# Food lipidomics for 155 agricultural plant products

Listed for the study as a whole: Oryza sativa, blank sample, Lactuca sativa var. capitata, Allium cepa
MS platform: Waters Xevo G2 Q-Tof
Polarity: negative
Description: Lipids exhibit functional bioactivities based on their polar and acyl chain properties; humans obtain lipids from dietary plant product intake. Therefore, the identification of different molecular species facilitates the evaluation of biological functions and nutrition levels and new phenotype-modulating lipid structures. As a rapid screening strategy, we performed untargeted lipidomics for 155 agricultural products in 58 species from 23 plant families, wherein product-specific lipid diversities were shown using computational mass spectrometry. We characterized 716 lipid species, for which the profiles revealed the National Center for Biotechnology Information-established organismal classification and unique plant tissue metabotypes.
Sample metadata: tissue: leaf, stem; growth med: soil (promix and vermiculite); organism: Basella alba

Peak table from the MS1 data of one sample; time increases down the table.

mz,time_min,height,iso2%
539.387,5.09,2.7e2,-
973.514,5.10,7.2e2,-
956.528,5.10,4.4e2,-
1427.945,5.10,3.4e2,-
694.450,5.10,2.1e2,-
627.477,5.11,2.5e2,-
796.592,5.12,3.2e2,-
159.978,5.12,3.0e2,-
697.484,5.12,2.9e2,-
805.576,5.13,3.6e2,-
106.043,5.13,2.4e2,-
943.584,5.14,3.2e2,-
943.516,5.14,3.0e2,-
844.652,5.15,5.4e2,-
861.638,5.15,4.0e2,-
137.009,5.15,3.4e2,-
999.522,5.16,6.1e2,-
875.615,5.16,3.9e2,-
1085.528,5.16,3.1e2,-
840.583,5.16,3.0e2,-
848.602,5.16,5.9e2,-
299.201,5.16,4.3e2,-
826.563,5.16,4.2e2,-
1020.691,5.16,3.9e2,-
856.603,5.16,3.7e2,-
1009.676,5.16,3.0e2,-
988.507,5.16,3.0e2,-
959.502,5.17,6.5e2,-
987.521,5.17,5.1e2,-
822.577,5.17,5.0e2,-
876.618,5.17,4.2e2,-
695.473,5.17,4.1e2,-
1096.509,5.17,3.9e2,-
219.845,5.17,3.7e2,-
599.525,5.17,3.5e2,-
724.539,5.17,2.2e2,-
693.449,5.17,7.1e2,-
845.607,5.17,5.6e2,-
124.051,5.17,3.4e2,-
1011.559,5.17,3.4e2,-
142.883,5.17,2.7e2,-
847.606,5.18,6.8e2,-
842.591,5.18,5.6e2,-
959.488,5.18,5.4e2,-
873.622,5.18,2.9e2,-
828.587,5.18,4.4e2,-
860.636,5.18,3.4e2,-
136.050,5.18,3.2e2,-
1000.525,5.18,2.1e2,-
842.608,5.19,6.6e2,-
148.051,5.19,2.7e2,-
690.555,5.19,2.4e2,-
812.572,5.19,6.5e2,-
986.524,5.19,5.5e2,-
159.970,5.19,4.0e2,-
672.476,5.19,3.4e2,-
299.198,5.19,2.6e2,-
803.637,5.19,7.5e2,-
1084.506,5.19,5.4e2,-
716.588,5.19,3.7e2,-
1014.516,5.19,3.3e2,-
652.592,5.20,6.4e2,-
1021.526,5.20,4.1e2,-
973.550,5.20,3.9e2,-
979.554,5.22,7.7e2,-
257.819,5.22,6.0e2,-
1004.568,5.22,5.8e2,-
221.846,5.22,4.9e2,-
995.558,5.22,3.8e2,-
1019.555,5.22,3.7e2,-
960.550,5.22,3.3e2,-
1029.569,5.22,2.5e2,-
1033.561,5.24,4.5e2,-
1063.578,5.24,3.7e2,-
1009.548,5.24,3.6e2,-
322.714,5.24,2.6e2,-
1031.607,5.24,2.6e2,-
985.556,5.25,7.0e2,-
153.870,5.25,3.1e2,-
1049.525,5.25,3.0e2,-
938.154,5.27,7.0e2,-
1083.422,5.27,7.0e2,-
1038.476,5.27,4.7e2,-
1011.571,5.27,3.8e2,-
1097.477,5.27,3.1e2,-
219.848,5.29,7.0e2,-
199.807,5.29,6.8e2,-
134.895,5.29,5.1e2,-
1031.537,5.29,4.0e2,-
1028.445,5.31,5.5e2,-
1071.396,5.31,4.5e2,-
1047.577,5.31,2.2e2,-
1006.552,5.33,5.9e2,-
221.842,5.33,4.9e2,-
257.823,5.33,4.8e2,-
1014.569,5.33,4.1e2,-
1028.584,5.33,2.9e2,-
1017.549,5.33,2.5e2,-
1001.561,5.35,6.3e2,88
1022.549,5.35,6.0e2,-
255.821,5.35,4.0e2,-
1030.585,5.35,3.1e2,-
1031.553,5.36,5.9e2,-
1009.461,5.36,3.1e2,-
1045.704,5.38,7.0e2,-
992.522,5.38,3.0e2,-
1046.726,5.38,2.5e2,-
804.653,5.38,5.8e2,-
879.636,5.38,5.1e2,-
695.478,5.38,3.7e2,-
996.583,5.38,3.1e2,-
929.503,5.39,5.1e2,-
691.441,5.41,4.5e2,-
137.011,5.41,3.8e2,-
925.674,5.41,3.1e2,-
162.838,5.41,2.7e2,-
804.575,5.42,6.6e2,-
843.611,5.42,3.2e2,-
884.556,5.42,2.4e2,-
802.571,5.42,3.8e2,-
821.565,5.42,2.2e2,-
671.464,5.43,6.5e2,-
858.635,5.43,5.3e2,-
814.564,5.43,3.0e2,-
101.936,5.43,2.4e2,-
923.664,5.43,2.2e2,-
195.813,5.43,7.2e2,-
857.632,5.43,5.0e2,-
144.883,5.43,3.8e2,-
180.839,5.43,7.4e2,-
672.568,5.43,5.8e2,-
857.614,5.43,5.6e2,-
861.635,5.43,2.8e2,-
702.596,5.43,2.4e2,-
1000.556,5.43,2.4e2,-
107.026,5.43,2.3e2,-
153.868,5.43,2.3e2,-
255.819,5.43,2.2e2,-
299.202,5.44,4.8e2,-
805.590,5.44,3.0e2,-
694.451,5.44,2.7e2,-
144.925,5.44,2.3e2,-
485.279,5.44,2.2e2,-
883.537,5.44,3.6e2,-
712.609,5.44,3.1e2,-
843.597,5.45,3.7e2,-
877.645,5.45,3.2e2,-
694.458,5.45,2.7e2,-
674.574,5.45,2.6e2,-
486.468,5.45,2.4e2,-
691.431,5.45,3.2e2,-
885.646,5.45,2.5e2,-
123.022,5.45,2.3e2,-
830.599,5.46,6.4e2,-
832.606,5.46,5.9e2,-
199.804,5.46,5.5e2,-
670.463,5.46,4.3e2,-
712.622,5.46,3.4e2,-
123.057,5.46,2.2e2,-
672.577,5.46,5.4e2,-
796.585,5.46,5.2e2,-
142.882,5.46,3.1e2,-
826.559,5.46,2.8e2,-
106.042,5.46,2.4e2,-
136.051,5.46,2.4e2,-
702.585,5.46,2.3e2,-
833.620,5.46,2.2e2,-
1003.736,5.46,5.4e2,-
884.637,5.46,4.9e2,-
861.652,5.46,4.7e2,-
893.659,5.46,4.0e2,-
844.608,5.46,3.5e2,-
673.575,5.47,3.8e2,-
976.737,5.47,5.5e2,-
729.609,5.47,4.6e2,-
850.623,5.47,4.2e2,-
219.847,5.47,3.0e2,-
121.044,5.47,2.3e2,-
921.671,5.47,2.3e2,-
130.043,5.47,2.1e2,-
795.585,5.48,3.9e2,-
813.643,5.48,3.8e2,-
322.720,5.48,2.4e2,-
121.040,5.48,2.1e2,-
975.734,5.49,5.9e2,-
861.635,5.49,4.9e2,-
804.579,5.49,4.7e2,-
1077.723,5.49,3.4e2,-
573.458,5.49,3.1e2,-
148.054,5.49,2.4e2,-
885.635,5.49,2.2e2,-
134.036,5.49,2.2e2,-
804.591,5.49,7.6e2,-
828.595,5.49,7.1e2,-
670.455,5.49,5.1e2,-
881.647,5.49,3.0e2,-
857.626,5.49,3.1e2,-
123.054,5.49,2.4e2,-
1001.746,5.50,5.2e2,-
998.570,5.50,2.9e2,-
